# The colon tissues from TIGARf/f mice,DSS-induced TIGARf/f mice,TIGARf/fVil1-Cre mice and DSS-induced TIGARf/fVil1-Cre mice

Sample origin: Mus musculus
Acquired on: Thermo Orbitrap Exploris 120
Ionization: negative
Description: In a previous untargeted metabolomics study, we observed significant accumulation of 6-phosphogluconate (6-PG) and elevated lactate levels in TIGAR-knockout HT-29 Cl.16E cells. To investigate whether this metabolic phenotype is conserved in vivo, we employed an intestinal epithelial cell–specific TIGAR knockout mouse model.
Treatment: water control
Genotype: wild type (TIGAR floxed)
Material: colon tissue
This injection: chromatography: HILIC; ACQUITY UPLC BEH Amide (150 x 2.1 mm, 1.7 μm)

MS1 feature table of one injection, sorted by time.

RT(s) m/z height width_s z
413 197.033 1.8e5 2 -
413 112.052 1.6e5 7 -
413 203.087 1.6e5 2 -
413 269.112 1.4e5 2 -
413 71.014 1.3e5 9 -
413 93.021 2.3e5 5 -
413 227.065 5.2e5 6 -
413 89.024 3.3e5 7 -
414 117.019 3.5e5 4 -
414 119.947 1.2e5 2 -
415 101.024 1.7e5 1 -
416 134.895 1.8e5 5 -
416 99.009 6.8e5 2 1
416 101.024 2.6e5 2 -
416 145.014 2.0e5 2 -
416 201.997 3.6e5 2 1
416 221.004 1.5e5 2 -
416 71.014 1.1e5 2 -
417 85.004 6.8e5 1 -
417 112.052 1.6e5 14 -
417 194.906 1.8e5 5 -
418 85.004 6.4e5 2 -
419 87.009 6.5e5 1 -
419 127.051 1.9e5 3 -
419 173.093 1.9e5 2 -
419 387.026 1.6e5 11 1
419 177.040 2.7e5 2 -
419 305.023 2.5e5 11 -
419 101.024 2.5e5 3 -
419 104.035 2.0e5 3 -
419 217.119 1.4e5 2 -
419 242.052 3.9e5 2 -
419 119.017 3.2e5 4 -
419 222.062 3.2e5 2 1
419 159.030 2.6e5 2 1
419 145.051 2.2e5 2 -
419 125.024 2.2e5 2 -
419 85.029 2.0e5 2 -
419 97.030 1.2e5 2 -
420 359.119 1.6e5 2 -
420 118.023 3.6e5 3 -
421 384.141 2.2e5 3 1
421 93.021 2.1e5 23 -
421 201.997 1.6e5 2 -
421 120.032 3.4e5 4 -
421 119.947 2.1e5 11 -
422 200.033 3.5e5 6 -
423 85.004 8.0e5 6 -
423 116.973 1.2e5 6 -
425 116.929 2.9e5 2 -
425 152.996 2.0e5 2 -
425 460.058 1.7e5 3 1
425 315.081 1.4e5 3 -
425 425.123 1.4e5 3 1
425 118.993 1.2e5 11 -
425 78.959 1.2e5 3 -
425 296.052 9.6e5 2 1
425 299.026 9.4e5 2 1
425 451.086 6.1e5 2 1
425 388.109 5.8e5 2 1
425 140.012 3.1e5 2 -
425 378.054 2.4e5 2 1
425 398.123 2.0e5 2 1
425 533.090 1.8e5 2 1
425 272.007 1.5e5 3 -
425 688.124 1.4e5 1 1
425 536.064 1.4e5 2 -
425 615.092 1.2e5 2 -
425 119.017 3.3e5 8 -
425 325.114 2.5e5 2 1
425 498.355 1.5e5 3 1
426 116.929 3.0e5 1 -
426 83.025 1.8e5 21 -
426 227.104 3.2e5 23 1
426 131.035 2.0e5 2 -
427 116.929 3.3e5 3 -
428 116.973 1.5e5 2 -
428 143.991 4.3e5 4 -
429 116.929 2.7e5 1 -
430 188.056 3.0e5 2 1
431 143.991 4.8e5 7 1
432 85.004 8.1e5 14 -
433 572.080 1.1e5 2 1
433 243.099 1.5e5 21 -
434 119.017 2.8e5 1 -
434 119.947 2.1e5 12 -
435 116.929 3.1e5 2 -
435 120.032 3.3e5 7 -
435 115.004 2.2e5 5 1
435 318.077 1.7e5 2 1
435 114.020 1.7e5 2 -
435 130.051 1.6e5 2 -
435 88.040 1.5e5 3 -
436 116.973 1.5e5 6 -
437 332.034 2.2e5 8 1
438 120.032 3.2e5 2 -
438 203.104 1.3e5 2 -
438 118.993 1.3e5 3 -
438 73.030 1.3e5 12 -
440 120.032 3.6e5 2 -
440 253.005 3.1e5 6 -
440 444.022 2.4e5 3 -
440 266.005 1.8e5 7 1
440 359.044 8.1e5 3 1
440 250.031 6.2e5 7 1
440 134.895 4.5e5 6 -
440 528.080 2.6e5 2 1
440 244.014 1.9e5 6 -
440 459.996 1.8e5 5 1
440 550.062 1.7e5 3 1
440 544.054 1.7e5 2 1
440 136.892 1.5e5 6 -
440 566.036 1.3e5 3 1
440 71.014 1.2e5 6 -
440 337.063 7.3e5 3 1
440 375.018 3.9e5 3 1
440 93.021 2.1e5 75 -
440 353.038 2.0e5 3 -
440 98.025 1.8e5 4 -
440 129.019 1.3e5 3 -
440 331.056 1.2e5 2 -
440 735.068 1.2e5 2 1
440 94.981 1.4e5 20 -
441 116.929 3.5e5 3 -
441 83.025 1.7e5 14 -
441 120.032 3.3e5 27 -
441 116.929 3.5e5 3 -
442 244.130 3.8e5 2 1
442 119.017 3.1e5 2 -
443 116.972 1.1e5 3 -
444 143.991 3.7e5 3 -
444 119.947 2.0e5 27 -
444 89.024 2.5e5 4 -
444 273.038 1.8e5 2 -
445 83.025 1.5e5 2 -
446 226.049 1.7e5 2 -
447 143.991 4.4e5 6 -
447 119.017 3.1e5 3 -
447 162.940 1.1e5 28 -
448 305.023 2.0e5 33 -
449 116.973 1.4e5 28 -
450 116.929 3.2e5 4 -
450 119.017 3.0e5 3 -
451 239.115 7.2e5 3 1
451 89.024 2.6e5 4 -
451 83.025 1.6e5 6 -
452 198.017 4.3e5 2 1
452 132.030 9.3e5 13 1
452 71.014 1.2e5 10 -
453 119.017 3.4e5 8 -
453 88.040 1.7e5 12 -
453 236.015 1.7e5 14 1
456 89.024 2.5e5 5 -
458 143.991 3.9e5 9 -
459 83.025 1.6e5 7 -
460 300.120 2.6e5 4 1
461 83.025 1.6e5 4 -
461 118.993 1.2e5 13 -
462 73.030 1.3e5 31 -
462 88.040 1.3e5 9 -
462 353.077 2.2e5 5 1
462 119.017 3.2e5 4 -
463 118.993 1.2e5 3 -
464 71.014 1.1e5 8 -
465 85.004 7.6e5 76 -
466 438.149 1.4e5 6 1
466 356.146 1.0e6 6 1
467 116.929 3.7e5 15 -
467 628.056 8.1e5 2 1
467 83.025 1.7e5 21 -
467 650.038 1.3e5 2 1
467 732.041 1.2e5 3 1
467 302.534 2.1e5 2 2
467 101.024 1.8e5 12 1
467 644.033 1.6e5 3 1
467 710.059 1.5e5 2 1
468 120.032 3.3e5 4 -
468 89.024 2.5e5 8 -
468 398.123 1.5e5 3 1
468 744.105 2.0e5 3 1
468 684.083 1.9e5 3 1
469 119.947 1.8e5 5 -
469 119.017 3.5e5 10 -
469 118.993 1.2e5 5 -
470 245.114 2.6e5 2 1
471 333.059 8.1e5 2 1
473 346.055 1.3e5 37 1
473 119.947 1.7e5 5 -
474 621.085 4.2e5 4 1
474 603.075 2.4e5 4 -
474 119.017 3.3e5 1 -
475 101.024 1.9e5 7 1
475 487.100 4.6e5 2 1
475 547.121 2.7e5 2 1
475 428.026 1.7e5 2 1
475 569.103 1.2e5 2 1
475 120.032 3.1e5 4 -
475 613.140 2.8e5 2 1
475 290.968 1.7e5 8 1
475 115.004 2.2e5 35 -
